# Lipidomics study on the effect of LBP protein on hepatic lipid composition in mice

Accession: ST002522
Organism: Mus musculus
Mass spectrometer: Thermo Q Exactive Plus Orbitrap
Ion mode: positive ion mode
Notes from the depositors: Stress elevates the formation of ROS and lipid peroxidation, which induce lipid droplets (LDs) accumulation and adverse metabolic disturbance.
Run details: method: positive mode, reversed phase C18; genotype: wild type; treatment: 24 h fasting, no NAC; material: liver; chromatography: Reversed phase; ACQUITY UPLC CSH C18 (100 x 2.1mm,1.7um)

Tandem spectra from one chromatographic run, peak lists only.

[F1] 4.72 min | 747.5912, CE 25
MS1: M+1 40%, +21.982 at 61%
747.591 100
481.329 2
407.292 2
301.236 1
186.908 1
186.889 1
184.073 1
83.063 3

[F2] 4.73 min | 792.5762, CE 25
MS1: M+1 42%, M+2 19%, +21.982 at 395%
792.580 13
733.438 4
651.542 4
609.447 10
184.073 100
86.097 5

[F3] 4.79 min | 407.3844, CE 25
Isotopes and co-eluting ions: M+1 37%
407.385 100
361.326 2
351.321 1
301.226 1
101.850 1

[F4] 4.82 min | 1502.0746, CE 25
881.743 3
498.286 6
480.277 100
462.266 50
355.263 18
337.251 23
319.241 7
208.064 3
159.116 3
126.022 51

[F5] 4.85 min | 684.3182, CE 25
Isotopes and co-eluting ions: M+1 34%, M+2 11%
684.310 3
643.291 100
429.087 5
359.029 7
355.068 3
239.094 3

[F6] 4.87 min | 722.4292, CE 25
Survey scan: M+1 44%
102.128 100

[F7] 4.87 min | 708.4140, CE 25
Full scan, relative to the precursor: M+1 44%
88.112 100

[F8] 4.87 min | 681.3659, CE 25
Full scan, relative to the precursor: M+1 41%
664.454 41
622.314 100
621.307 26
608.397 52
565.246 17
552.329 43
551.329 14
509.183 17
496.266 24
495.266 21

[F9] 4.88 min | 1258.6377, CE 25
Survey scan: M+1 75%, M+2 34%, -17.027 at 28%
621.309 100
565.246 28
509.184 38
453.122 7
335.176 12
279.113 8
271.205 7
223.051 4
215.143 3

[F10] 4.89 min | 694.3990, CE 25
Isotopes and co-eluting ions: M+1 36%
621.306 100
592.845 27
581.417 27
301.214 47
232.259 30

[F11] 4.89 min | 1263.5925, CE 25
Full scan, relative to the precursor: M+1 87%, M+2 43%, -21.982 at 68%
684.319 4
643.291 100

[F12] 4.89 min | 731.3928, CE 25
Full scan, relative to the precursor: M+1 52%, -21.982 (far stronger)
184.073 2
111.092 100

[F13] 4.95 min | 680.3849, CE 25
663.454 15
621.310 100
607.391 26
565.247 10
551.327 31
509.185 22
495.265 30
453.121 6
335.176 6
279.114 6

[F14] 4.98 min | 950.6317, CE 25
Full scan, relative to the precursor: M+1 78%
691.340 2
543.290 2
527.295 3
259.169 100
203.106 3

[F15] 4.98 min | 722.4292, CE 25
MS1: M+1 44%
102.128 100

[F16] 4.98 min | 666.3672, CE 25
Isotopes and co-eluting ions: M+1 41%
621.309 100
565.246 13
509.184 24
453.120 5
433.155 5
335.176 6
279.114 5
271.204 4
223.051 3

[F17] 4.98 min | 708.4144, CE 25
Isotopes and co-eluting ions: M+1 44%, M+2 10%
88.112 100

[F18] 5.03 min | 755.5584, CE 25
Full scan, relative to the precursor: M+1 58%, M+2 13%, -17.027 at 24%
498.284 5
480.355 4
480.277 100
462.267 52
355.264 25
337.251 29
319.242 8
227.273 6
184.073 8
126.022 75

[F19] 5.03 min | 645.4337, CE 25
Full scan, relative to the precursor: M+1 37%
645.431 100
627.424 2
505.312 2
465.317 1
449.321 1
421.292 1
374.278 1
301.235 2
263.124 1
119.047 1

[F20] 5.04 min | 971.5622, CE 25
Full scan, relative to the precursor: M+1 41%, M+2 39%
971.559 100
903.343 2
854.617 2
718.827 2
357.238 2
338.275 4
337.275 4
301.235 4
184.074 2
107.949 3

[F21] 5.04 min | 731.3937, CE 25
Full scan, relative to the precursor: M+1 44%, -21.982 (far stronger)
301.237 2
184.073 8
111.092 100

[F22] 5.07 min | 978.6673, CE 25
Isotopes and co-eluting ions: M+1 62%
978.681 27
747.390 9
259.169 100
184.073 14

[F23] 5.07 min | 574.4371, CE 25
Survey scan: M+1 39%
102.128 100

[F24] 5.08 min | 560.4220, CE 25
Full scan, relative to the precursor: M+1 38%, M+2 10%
88.112 100

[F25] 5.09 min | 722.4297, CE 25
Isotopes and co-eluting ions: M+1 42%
102.128 100

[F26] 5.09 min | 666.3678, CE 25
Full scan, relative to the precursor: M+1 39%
621.310 100
565.247 11
509.184 24
453.122 6
433.154 5
335.176 6
279.114 5
271.205 4
223.051 3

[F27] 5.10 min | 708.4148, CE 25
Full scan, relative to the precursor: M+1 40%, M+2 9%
88.112 100

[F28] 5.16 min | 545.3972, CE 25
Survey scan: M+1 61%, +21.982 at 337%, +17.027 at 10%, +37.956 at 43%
527.387 70
415.334 100
338.304 87
267.269 9
261.125 11
185.076 12
184.073 62
149.074 62
132.047 7
104.107 8

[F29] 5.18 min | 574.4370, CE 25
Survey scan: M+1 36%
102.128 100

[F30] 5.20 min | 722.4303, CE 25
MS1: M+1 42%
102.128 100
